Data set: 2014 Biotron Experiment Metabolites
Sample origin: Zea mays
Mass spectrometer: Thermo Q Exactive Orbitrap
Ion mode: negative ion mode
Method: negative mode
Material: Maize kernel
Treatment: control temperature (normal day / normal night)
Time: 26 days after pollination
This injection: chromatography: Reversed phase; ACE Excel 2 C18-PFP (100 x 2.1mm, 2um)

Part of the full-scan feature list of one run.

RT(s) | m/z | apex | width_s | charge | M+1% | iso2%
27 | 222.9196 | 4.7e4 | 33 | - | - | -
27 | 235.9260 | 3.5e4 | 35 | - | - | -
27 | 201.9322 | 3.4e4 | 33 | - | - | -
28 | 200.9330 | 1.0e5 | 35 | - | - | -
28 | 424.9193 | 6.4e4 | 26 | - | - | -
29 | 316.9477 | 2.6e5 | 33 | - | - | -
29 | 232.9023 | 8.1e4 | 33 | - | - | -
29 | 232.9444 | 1.5e5 | 33 | - | - | -
29 | 197.9398 | 1.2e5 | 34 | - | - | -
29 | 186.9647 | 5.9e4 | 28 | - | - | -
29 | 199.9400 | 3.7e4 | 22 | - | - | -
30 | 128.9805 | 6.1e4 | 29 | - | - | -
30 | 174.9339 | 5.1e4 | 34 | - | - | -
30 | 89.9908 | 1.8e5 | 31 | 1 | 12 | -
30 | 248.9183 | 1.0e5 | 33 | - | - | -
30 | 308.9152 | 9.7e4 | 29 | - | - | -
30 | 88.9783 | 3.3e4 | 11 | - | - | -
30 | 170.9214 | 6.5e4 | 29 | - | - | -
31 | 199.9356 | 8.1e4 | 35 | - | - | -
31 | 170.9415 | 2.4e5 | 35 | - | - | -
31 | 75.0081 | 1.5e5 | 3 | - | - | -
31 | 128.9472 | 4.4e4 | 34 | - | - | -
32 | 246.9448 | 1.9e5 | 27 | - | - | -
32 | 240.9282 | 1.7e5 | 30 | - | - | -
32 | 238.8916 | 1.4e5 | 34 | - | - | -
32 | 318.8295 | 5.0e4 | 34 | - | - | -
32 | 418.9021 | 5.0e4 | 28 | - | - | -
32 | 322.8977 | 4.4e4 | 24 | - | - | -
32 | 96.9597 | 1.7e5 | 8 | - | - | -
33 | 100.0036 | 3.0e5 | 7 | - | - | -
33 | 220.9235 | 3.4e4 | 32 | - | - | -
33 | 254.9263 | 1.0e5 | 33 | - | - | -
33 | 266.9231 | 9.7e4 | 34 | - | - | -
33 | 224.9627 | 1.2e5 | 29 | - | - | -
33 | 152.9585 | 9.9e4 | 30 | - | - | -
33 | 164.9474 | 6.7e4 | 33 | - | - | -
33 | 446.9060 | 5.1e4 | 32 | - | - | -
34 | 84.9902 | 1.5e5 | 32 | - | - | -
34 | 306.9257 | 1.5e5 | 29 | - | - | -
34 | 220.9390 | 1.4e5 | 33 | - | - | -
34 | 196.9205 | 1.4e5 | 29 | - | - | -
34 | 228.9597 | 1.1e5 | 27 | - | - | -
34 | 118.9985 | 9.0e4 | 35 | - | - | -
34 | 202.9410 | 4.5e4 | 26 | - | - | -
34 | 312.9420 | 2.2e5 | 29 | - | - | -
34 | 150.9628 | 5.0e4 | 29 | - | - | -
34 | 204.9017 | 4.1e4 | 33 | - | - | -
35 | 218.9458 | 1.8e5 | 28 | - | - | -
35 | 146.9466 | 9.6e4 | 30 | - | - | -
35 | 112.9724 | 4.0e4 | 2 | - | - | -
35 | 334.9107 | 1.3e5 | 33 | 1 | 9 | -
35 | 262.9354 | 9.9e4 | 27 | - | - | -
35 | 172.9403 | 7.8e4 | 30 | - | - | -
35 | 452.9229 | 3.8e4 | 32 | - | - | -
36 | 176.9358 | 2.5e5 | 34 | - | - | -
36 | 256.9003 | 4.9e4 | 29 | - | - | -
36 | 284.9171 | 4.9e4 | 22 | - | - | -
36 | 189.8889 | 4.5e4 | 24 | - | - | -
36 | 242.9057 | 4.0e4 | 26 | - | - | -
36 | 286.9333 | 4.0e4 | 26 | - | - | -
37 | 178.9576 | 9.0e4 | 30 | - | - | -
37 | 171.9410 | 7.0e4 | 34 | - | - | -
37 | 264.9077 | 3.3e4 | 25 | - | - | -
38 | 268.9524 | 9.3e4 | 19 | - | - | -
38 | 330.9233 | 3.3e4 | 8 | - | - | -
38 | 284.9243 | 6.9e4 | 4 | - | - | -
38 | 162.8389 | 6.8e4 | 2 | - | - | -
38 | 160.8418 | 6.0e4 | 3 | - | - | -
38 | 172.8676 | 5.8e4 | 4 | - | - | -
38 | 336.9415 | 5.4e4 | 3 | - | - | -
38 | 360.9246 | 5.0e4 | 2 | - | - | -
38 | 286.9210 | 4.6e4 | 2 | - | - | -
39 | 292.9374 | 1.5e5 | 3 | - | - | -
39 | 232.9317 | 1.2e5 | 4 | - | - | -
39 | 222.9343 | 9.4e4 | 3 | - | - | -
39 | 402.9263 | 8.4e4 | 2 | - | - | -
39 | 300.9191 | 5.4e4 | 3 | - | - | -
39 | 126.8810 | 4.8e4 | 3 | - | - | -
39 | 352.9107 | 4.7e4 | 3 | - | - | -
39 | 146.9341 | 4.0e4 | 3 | - | - | -
39 | 217.9374 | 3.4e4 | 2 | - | - | -
39 | 362.9407 | 2.2e5 | 4 | 1 | 17 | 14
39 | 174.8289 | 1.5e5 | 3 | - | - | -
39 | 312.9302 | 9.4e4 | 3 | - | - | -
39 | 218.9342 | 8.9e4 | 4 | - | - | -
39 | 268.9401 | 7.4e4 | 4 | - | - | -
39 | 176.8261 | 6.0e4 | 3 | - | - | -
39 | 390.9283 | 3.7e4 | 3 | - | - | -
39 | 312.9170 | 1.5e5 | 3 | - | - | -
39 | 476.9207 | 1.0e5 | 2 | 1 | 43 | 30
39 | 164.9443 | 9.4e4 | 3 | - | - | -
39 | 382.9347 | 9.1e4 | 3 | 1 | 36 | -
39 | 192.9393 | 6.2e4 | 3 | - | - | -
39 | 278.9367 | 6.2e4 | 3 | - | - | -
39 | 380.9384 | 5.7e4 | 2 | - | - | -
39 | 240.9596 | 5.2e4 | 3 | - | - | -
40 | 408.9330 | 3.6e5 | 3 | 1 | 35 | 34
40 | 210.9497 | 2.6e5 | 3 | 1 | 13 | 12
40 | 110.9429 | 1.0e5 | 3 | - | - | -
40 | 312.9509 | 9.1e4 | 2 | - | - | -
40 | 228.9697 | 7.6e4 | 4 | - | - | -
40 | 102.9884 | 7.5e4 | 3 | - | - | -
40 | 346.9115 | 6.7e4 | 2 | - | - | -
40 | 120.9547 | 6.7e4 | 3 | - | - | -
40 | 286.9169 | 6.4e4 | 2 | - | - | -
40 | 474.9214 | 6.4e4 | 2 | - | - | -
40 | 406.9185 | 6.0e4 | 2 | - | - | -
40 | 430.9272 | 5.7e4 | 3 | - | - | -
40 | 202.9683 | 5.5e4 | 3 | - | - | -
40 | 236.9311 | 5.5e4 | 2 | - | - | -
40 | 336.9154 | 5.4e4 | 2 | - | - | -
40 | 164.9347 | 4.6e4 | 3 | - | - | -
40 | 380.9033 | 4.4e4 | 3 | - | - | -
40 | 400.9009 | 4.4e4 | 3 | - | - | -
40 | 496.9165 | 4.2e4 | 1 | - | - | -
40 | 590.9010 | 4.2e4 | 2 | - | - | -
40 | 129.9364 | 4.1e4 | 2 | - | - | -
40 | 544.9070 | 4.1e4 | 2 | - | - | -
40 | 430.8774 | 3.8e4 | 1 | - | - | -
40 | 330.9182 | 3.5e4 | 3 | - | - | -
40 | 210.9404 | 3.4e4 | 2 | - | - | -
40 | 232.9224 | 3.3e4 | 3 | - | - | -
40 | 262.9297 | 4.1e5 | 2 | 1 | 29 | 60
40 | 200.9525 | 3.7e5 | 3 | - | - | -
40 | 131.9843 | 2.6e5 | 3 | - | - | -
40 | 304.9084 | 2.5e5 | 3 | 1 | 21 | 13
40 | 322.9405 | 2.0e5 | 2 | 1 | 27 | 30
40 | 402.9145 | 2.0e5 | 2 | 1 | 36 | 27
40 | 454.9267 | 1.9e5 | 2 | - | - | -
40 | 338.9300 | 1.9e5 | 3 | 1 | 23 | 27
40 | 312.9027 | 1.7e5 | 2 | 1 | 19 | 77
40 | 247.9597 | 1.7e5 | 3 | - | - | -
40 | 248.9558 | 1.5e5 | 2 | - | - | -
40 | 314.9466 | 1.4e5 | 3 | 1 | 32 | -
40 | 426.9315 | 1.4e5 | 2 | 1 | 46 | 101
40 | 284.9080 | 1.3e5 | 2 | - | - | -
40 | 360.9399 | 1.3e5 | 2 | 1 | 37 | -
40 | 278.9247 | 1.1e5 | 2 | 1 | 28 | 34
40 | 384.9232 | 1.0e5 | 1 | - | - | -
40 | 455.9275 | 1.0e5 | 2 | - | - | -
40 | 522.9143 | 1.0e5 | 2 | 1 | 51 | 50
40 | 500.9193 | 9.3e4 | 1 | 1 | 52 | 62
40 | 274.8791 | 8.8e4 | 2 | - | - | -
40 | 456.9238 | 8.2e4 | 2 | 1 | 41 | -
40 | 472.9245 | 7.1e4 | 1 | - | - | -
40 | 128.9680 | 6.2e4 | 3 | - | - | -
40 | 358.9443 | 5.9e4 | 2 | - | - | -
40 | 418.8891 | 5.9e4 | 2 | - | - | -
40 | 540.9116 | 5.8e4 | 2 | - | - | -
40 | 196.9070 | 5.7e4 | 4 | - | - | -
40 | 458.9032 | 5.6e4 | 2 | - | - | -
40 | 542.9097 | 5.6e4 | 2 | - | - | -
40 | 426.8826 | 5.4e4 | 2 | - | - | -
40 | 202.9503 | 5.4e4 | 3 | - | - | -
40 | 452.9109 | 5.0e4 | 2 | - | - | -
40 | 278.8740 | 4.9e4 | 2 | - | - | -
40 | 266.9099 | 4.7e4 | 4 | - | - | -
40 | 541.9124 | 4.7e4 | 1 | - | - | -
40 | 380.9260 | 3.8e4 | 1 | - | - | -
40 | 473.9261 | 3.8e4 | 1 | - | - | -
40 | 198.9040 | 3.7e4 | 3 | - | - | -
40 | 354.8914 | 3.6e4 | 3 | - | - | -
40 | 238.9638 | 3.4e4 | 3 | - | - | -
40 | 376.9095 | 3.4e4 | 1 | - | - | -
40 | 178.8651 | 3.2e5 | 3 | - | - | -
40 | 157.9636 | 1.8e5 | 3 | - | - | -
40 | 200.9194 | 1.6e5 | 4 | - | - | -
40 | 276.9535 | 1.4e5 | 2 | - | - | -
40 | 304.8707 | 1.2e5 | 2 | - | - | -
40 | 302.8737 | 1.2e5 | 2 | - | - | -
40 | 314.9324 | 1.0e5 | 28 | 1 | 30 | -
40 | 276.8761 | 9.4e4 | 2 | - | - | -
40 | 306.8687 | 9.1e4 | 2 | - | - | -
40 | 286.9050 | 8.0e4 | 2 | - | - | -
40 | 316.8989 | 7.9e4 | 2 | - | - | -
40 | 470.9020 | 7.9e4 | 2 | 1 | 35 | -
40 | 276.9134 | 5.8e4 | 3 | - | - | -
40 | 112.9398 | 5.7e4 | 3 | - | - | -
40 | 240.8968 | 5.2e4 | 4 | - | - | -
40 | 173.9259 | 5.1e4 | 3 | - | - | -
40 | 385.9250 | 4.9e4 | 1 | - | - | -
40 | 234.9349 | 4.6e4 | 2 | - | - | -
40 | 278.9080 | 4.1e4 | 4 | - | - | -
40 | 303.9118 | 3.8e4 | 2 | - | - | -
40 | 175.9685 | 3.5e4 | 4 | - | - | -
40 | 289.9488 | 3.5e4 | 2 | - | - | -
40 | 155.9789 | 3.4e4 | 3 | - | - | -
41 | 227.9661 | 3.8e5 | 4 | - | - | -
41 | 144.9040 | 3.8e5 | 2 | - | - | -
41 | 146.9010 | 3.5e5 | 2 | - | - | -
41 | 154.9328 | 3.1e5 | 3 | - | - | -
41 | 259.0779 | 3.1e5 | 2 | - | - | -
41 | 188.8939 | 2.6e5 | 2 | - | - | -
41 | 190.8906 | 2.3e5 | 2 | - | - | -
41 | 150.9826 | 1.9e5 | 1 | - | - | -
41 | 148.8997 | 1.2e5 | 1 | - | - | -
41 | 373.0588 | 1.1e5 | 1 | - | - | -
41 | 354.9044 | 9.7e4 | 2 | - | - | -
41 | 202.9182 | 9.6e4 | 4 | - | - | -
41 | 538.8888 | 8.6e4 | 1 | - | - | -
41 | 192.8895 | 8.4e4 | 2 | - | - | -
41 | 492.8946 | 8.1e4 | 2 | - | - | -
41 | 102.9110 | 5.7e4 | 1 | - | - | -
41 | 444.9016 | 5.6e4 | 2 | - | - | -
41 | 261.0761 | 4.4e4 | 1 | - | - | -
41 | 256.9550 | 3.4e4 | 3 | - | - | -
41 | 424.9078 | 3.8e5 | 1 | 1 | 32 | 39
41 | 378.9140 | 3.3e5 | 2 | 1 | 17 | 17
41 | 299.0224 | 3.1e5 | 1 | - | - | -
41 | 198.9227 | 2.5e5 | 4 | - | - | -
41 | 240.9241 | 2.4e5 | 2 | - | - | -
41 | 356.9216 | 2.3e5 | 2 | 1 | 34 | 37
41 | 508.8687 | 1.7e5 | 1 | - | - | -
41 | 301.0197 | 1.3e5 | 1 | - | - | -
41 | 308.9118 | 1.0e5 | 2 | - | - | -
41 | 238.9082 | 7.0e4 | 2 | - | - | -
41 | 414.8812 | 6.9e4 | 1 | - | - | -
41 | 372.8960 | 6.0e4 | 3 | - | - | -
41 | 189.9312 | 3.8e4 | 4 | - | - | -
41 | 524.8427 | 1.5e5 | 1 | - | - | -
41 | 608.8050 | 1.2e5 | 1 | - | - | -
41 | 324.8852 | 1.2e5 | 2 | - | - | -
41 | 462.8754 | 8.6e4 | 1 | - | - | -
41 | 456.8574 | 8.3e4 | 1 | - | - | -
41 | 592.8306 | 8.2e4 | 1 | - | - | -
41 | 343.0399 | 7.9e4 | 2 | - | - | -
41 | 232.9106 | 7.0e4 | 1 | - | - | -
41 | 368.8887 | 5.9e4 | 1 | - | - | -
41 | 546.8362 | 5.8e4 | 1 | - | - | -
42 | 243.9399 | 3.9e5 | 2 | 1 | 16 | 8
42 | 258.9168 | 2.3e5 | 3 | - | - | -
42 | 478.8502 | 2.0e5 | 2 | 1 | 21 | 40
42 | 562.8118 | 1.6e5 | 2 | - | - | -
42 | 414.8570 | 7.5e4 | 2 | - | - | -
42 | 564.8089 | 7.4e4 | 2 | - | - | -
42 | 408.8468 | 7.2e4 | 2 | - | - | -
42 | 452.8505 | 6.1e4 | 1 | - | - | -
42 | 427.0012 | 5.7e4 | 2 | - | - | -
42 | 300.9010 | 5.7e4 | 2 | - | - | -
42 | 332.9214 | 5.6e4 | 2 | - | - | -
42 | 366.8446 | 5.3e4 | 2 | - | - | -
42 | 330.8961 | 5.0e4 | 1 | - | - | -
42 | 500.8449 | 4.4e4 | 2 | - | - | -
42 | 594.9235 | 4.2e4 | 1 | - | - | -
42 | 450.8063 | 3.9e4 | 1 | - | - | -
42 | 368.8420 | 3.8e4 | 1 | - | - | -
42 | 552.7847 | 3.5e4 | 1 | - | - | -
42 | 366.8579 | 3.4e4 | 2 | - | - | -
42 | 264.9342 | 4.1e5 | 3 | 1 | 5 | 7
42 | 494.8233 | 3.3e5 | 2 | 1 | 15 | 41
42 | 126.9440 | 2.8e5 | 7 | - | - | -
42 | 578.7848 | 2.2e5 | 2 | 1 | 20 | 56
42 | 662.7463 | 1.8e5 | 2 | 1 | 23 | 61
42 | 646.7723 | 1.5e5 | 2 | 1 | 20 | 49
42 | 426.8401 | 1.4e5 | 2 | - | - | -
42 | 342.8784 | 1.4e5 | 2 | - | - | -
42 | 730.7358 | 1.0e5 | 2 | - | - | -
42 | 746.7083 | 1.0e5 | 2 | - | - | -
42 | 468.8230 | 8.3e4 | 2 | - | - | -
42 | 358.8506 | 8.1e4 | 2 | - | - | -
42 | 748.7053 | 8.0e4 | 2 | - | - | -
42 | 384.8626 | 7.3e4 | 2 | - | - | -
42 | 442.8115 | 6.8e4 | 2 | - | - | -
42 | 510.9617 | 6.6e4 | 1 | - | - | -
42 | 832.6676 | 5.1e4 | 1 | - | - | -
42 | 898.6563 | 4.9e4 | 1 | - | - | -
42 | 732.7329 | 4.4e4 | 2 | - | - | -
42 | 256.9104 | 4.3e4 | 3 | - | - | -
42 | 668.7652 | 4.0e4 | 1 | - | - | -
42 | 274.8898 | 3.9e4 | 3 | - | - | -
42 | 816.6941 | 3.7e4 | 2 | - | - | -
42 | 328.9160 | 3.4e4 | 3 | - | - | -
42 | 348.8948 | 3.4e5 | 3 | 1 | 7 | 14
42 | 378.8280 | 2.5e5 | 2 | - | - | -
42 | 432.8563 | 2.4e5 | 2 | - | - | -
42 | 516.8177 | 2.2e5 | 3 | 1 | 11 | 38
42 | 338.9890 | 1.9e5 | 2 | - | - | -
42 | 600.7764 | 1.6e5 | 2 | - | - | -
42 | 278.8925 | 1.5e5 | 2 | - | - | -
42 | 684.7406 | 1.3e5 | 2 | - | - | -
42 | 462.7895 | 1.1e5 | 2 | - | - | -
42 | 362.8542 | 1.1e5 | 2 | - | - | -
42 | 768.7036 | 9.6e4 | 2 | - | - | -
42 | 852.6637 | 8.0e4 | 2 | - | - | -
42 | 830.6714 | 7.9e4 | 1 | - | - | -
42 | 446.8158 | 7.3e4 | 2 | - | - | -
42 | 510.7999 | 7.1e4 | 2 | - | - | -
42 | 340.8718 | 7.1e4 | 3 | - | - | -
42 | 376.9448 | 6.5e4 | 2 | - | - | -
42 | 174.9478 | 6.2e4 | 3 | - | - | -
42 | 530.7764 | 6.2e4 | 2 | - | - | -
42 | 686.7399 | 6.1e4 | 2 | - | - | -
42 | 602.7756 | 5.9e4 | 2 | - | - | -
42 | 434.8554 | 5.6e4 | 3 | - | - | -
42 | 814.6981 | 5.6e4 | 2 | - | - | -
42 | 854.6634 | 5.0e4 | 2 | - | - | -
42 | 594.7613 | 4.8e4 | 1 | - | - | -
42 | 704.7103 | 4.8e4 | 2 | - | - | -
42 | 630.7108 | 4.5e4 | 2 | - | - | -
42 | 456.8684 | 4.1e4 | 1 | - | - | -
42 | 914.6297 | 3.9e4 | 1 | - | - | -
42 | 460.7736 | 3.8e4 | 2 | - | - | -
43 | 716.6887 | 3.9e5 | 2 | 1 | 15 | 61
43 | 700.7142 | 3.3e5 | 2 | 1 | 15 | 52
43 | 800.6509 | 2.7e5 | 2 | 1 | 14 | 66
43 | 784.6755 | 2.5e5 | 2 | 1 | 21 | 60
43 | 294.8667 | 2.4e5 | 3 | - | - | -
43 | 868.6390 | 1.8e5 | 2 | - | - | -
43 | 344.8901 | 1.5e5 | 3 | - | - | -
43 | 884.6105 | 1.4e5 | 2 | - | - | -
43 | 552.7632 | 1.1e5 | 2 | - | - | -
43 | 636.7224 | 1.0e5 | 2 | - | - | -
43 | 472.8427 | 8.9e4 | 3 | - | - | -
43 | 870.6381 | 8.8e4 | 2 | - | - | -
43 | 300.8781 | 8.5e4 | 3 | - | - | -
43 | 546.7517 | 8.1e4 | 2 | - | - | -
43 | 968.5713 | 7.4e4 | 2 | - | - | -
43 | 720.6848 | 7.3e4 | 2 | - | - | -
43 | 338.8560 | 6.8e4 | 2 | - | - | -
43 | 396.9813 | 6.7e4 | 2 | - | - | -
43 | 954.5980 | 6.5e4 | 2 | - | - | -
43 | 480.9438 | 5.4e4 | 2 | - | - | -
43 | 770.7027 | 5.4e4 | 2 | - | - | -
43 | 564.9041 | 4.6e4 | 2 | - | - | -
43 | 422.8174 | 4.4e4 | 1 | - | - | -
43 | 888.6056 | 4.4e4 | 1 | - | - | -
43 | 620.7498 | 4.3e4 | 2 | - | - | -
43 | 536.7886 | 3.9e4 | 2 | - | - | -
43 | 788.6720 | 3.9e4 | 2 | - | - | -
43 | 313.0206 | 3.9e4 | 2 | - | - | -
43 | 248.8958 | 3.6e4 | 1 | - | - | -
43 | 936.6250 | 3.4e4 | 2 | - | - | -
43 | 308.9778 | 3.4e4 | 1 | - | - | -
43 | 286.8644 | 1.5e5 | 2 | - | - | -
43 | 304.8365 | 1.3e5 | 2 | - | - | -
43 | 384.8390 | 1.1e5 | 3 | - | - | -
43 | 886.6092 | 1.1e5 | 2 | - | - | -
43 | 468.8009 | 9.5e4 | 3 | - | - | -
43 | 952.6010 | 9.2e4 | 2 | - | - | -
43 | 370.8253 | 9.0e4 | 1 | - | - | -
43 | 388.7973 | 7.3e4 | 1 | - | - | -
43 | 224.9110 | 6.0e4 | 2 | - | - | -
43 | 970.5720 | 5.0e4 | 2 | - | - | -
43 | 202.9032 | 4.9e4 | 2 | - | - | -
43 | 804.6450 | 4.7e4 | 2 | - | - | -
43 | 648.8666 | 4.0e4 | 2 | - | - | -
43 | 793.6604 | 3.6e4 | 1 | - | - | -
43 | 78.9579 | 7.5e4 | 1 | - | - | -
43 | 218.8773 | 6.1e4 | 2 | - | - | -
43 | 790.6397 | 6.0e4 | 1 | - | - | -
43 | 874.6002 | 5.4e4 | 1 | - | - | -
43 | 892.5708 | 4.1e4 | 2 | - | - | -
43 | 182.9194 | 3.6e4 | 2 | - | - | -
44 | 229.0592 | 3.0e5 | 3 | - | - | -
44 | 722.6533 | 1.7e5 | 2 | - | - | -
44 | 640.6926 | 1.4e5 | 1 | - | - | -
44 | 510.9067 | 1.0e5 | 2 | - | - | -
44 | 632.8236 | 8.8e4 | 2 | - | - | -
44 | 624.7185 | 6.9e4 | 2 | - | - | -
44 | 354.8100 | 5.9e4 | 2 | - | - | -
44 | 410.9706 | 5.7e4 | 2 | - | - | -
44 | 332.8676 | 5.0e4 | 3 | - | - | -
44 | 708.6806 | 4.6e4 | 1 | - | - | -
44 | 890.5726 | 4.2e4 | 2 | - | - | -
44 | 478.0036 | 3.7e4 | 2 | - | - | -
44 | 726.6552 | 3.4e4 | 1 | - | - | -
44 | 440.0471 | 3.3e4 | 2 | - | - | -
44 | 286.8736 | 4.2e5 | 2 | - | - | -
44 | 432.8149 | 3.3e5 | 2 | - | - | -
44 | 454.7979 | 3.2e5 | 2 | - | - | -
44 | 426.9448 | 2.8e5 | 3 | - | - | -
44 | 332.8792 | 2.5e5 | 2 | - | - | -
44 | 638.6938 | 2.5e5 | 1 | - | - | -
44 | 304.8457 | 2.3e5 | 2 | - | - | -
44 | 538.7583 | 2.3e5 | 2 | - | - | -
44 | 556.7298 | 2.1e5 | 2 | - | - | -
44 | 622.7206 | 1.4e5 | 2 | - | - | -
44 | 606.7032 | 1.2e5 | 1 | - | - | -
44 | 706.6816 | 1.2e5 | 1 | - | - | -
44 | 540.7560 | 9.7e4 | 2 | - | - | -
44 | 434.8125 | 9.4e4 | 2 | - | - | -
44 | 372.8328 | 9.1e4 | 2 | - | - | -
44 | 456.7961 | 8.0e4 | 2 | - | - | -
44 | 806.6135 | 7.3e4 | 2 | - | - | -
44 | 516.7768 | 7.0e4 | 2 | - | - | -
44 | 590.7298 | 6.8e4 | 2 | - | - | -
44 | 270.9001 | 6.7e4 | 2 | - | - | -
44 | 690.6634 | 6.6e4 | 1 | - | - | -
44 | 808.6111 | 6.5e4 | 2 | - | - | -
44 | 522.7835 | 6.3e4 | 1 | - | - | -
44 | 288.8722 | 5.8e4 | 2 | - | - | -
44 | 438.8226 | 5.7e4 | 2 | - | - | -
44 | 428.9426 | 5.1e4 | 2 | - | - | -
44 | 114.9898 | 4.7e4 | 3 | - | - | -
44 | 346.8377 | 4.5e4 | 1 | - | - | -
44 | 223.9729 | 4.2e4 | 2 | - | - | -
44 | 607.8037 | 4.2e4 | 2 | - | - | -
44 | 248.9183 | 3.3e5 | 2 | - | - | -
44 | 438.7810 | 2.9e5 | 2 | - | - | -
44 | 145.0981 | 2.7e5 | 4 | - | - | -
